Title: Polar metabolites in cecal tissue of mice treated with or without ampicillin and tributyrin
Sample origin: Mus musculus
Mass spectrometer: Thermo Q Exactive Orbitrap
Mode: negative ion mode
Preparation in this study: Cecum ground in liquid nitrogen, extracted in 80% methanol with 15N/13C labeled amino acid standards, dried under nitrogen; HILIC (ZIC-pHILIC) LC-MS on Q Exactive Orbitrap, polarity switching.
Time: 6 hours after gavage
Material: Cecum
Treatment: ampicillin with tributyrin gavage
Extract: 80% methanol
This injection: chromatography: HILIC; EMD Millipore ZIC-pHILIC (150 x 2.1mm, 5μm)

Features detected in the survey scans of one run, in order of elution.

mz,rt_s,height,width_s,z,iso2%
365.342,126,6.5e4,9,-,-
269.139,126,5.3e4,5,-,-
661.505,126,5.0e5,12,-,-
689.537,126,4.4e5,12,1,-
441.253,126,4.4e5,11,-,-
663.522,126,4.0e5,14,1,-
672.406,126,3.9e5,7,-,-
495.278,126,3.5e5,13,-,-
714.454,126,2.9e5,7,-,-
511.274,126,2.4e5,11,-,-
614.337,126,2.3e5,9,-,-
483.317,126,2.3e5,12,-,-
536.505,126,2.1e5,12,-,-
525.326,126,2.0e5,11,-,-
476.342,126,1.9e5,7,-,-
679.516,126,1.8e5,11,-,-
695.512,126,1.7e5,9,-,-
511.309,126,1.7e5,13,-,-
488.342,126,1.5e5,5,-,-
459.327,126,1.4e5,9,-,-
671.418,126,1.4e5,13,-,-
390.268,127,4.2e5,11,1,-
410.237,127,4.0e5,11,1,-
269.122,127,3.2e5,9,-,-
321.174,127,3.1e5,7,-,-
303.200,127,2.8e5,11,-,-
335.190,127,2.7e5,11,1,28
283.137,127,1.8e5,11,-,-
401.291,127,1.7e5,12,-,-
330.273,127,1.6e5,16,-,-
79.957,127,1.6e5,12,-,-
321.210,127,1.5e5,12,-,-
323.169,127,1.3e5,11,-,-
434.237,127,1.3e5,9,-,-
295.264,127,1.1e5,12,-,-
79.956,127,1.0e5,12,-,-
170.997,127,8.8e4,11,-,-
359.237,127,8.6e4,7,-,-
209.085,127,7.9e4,7,-,-
377.033,127,6.6e4,9,-,-
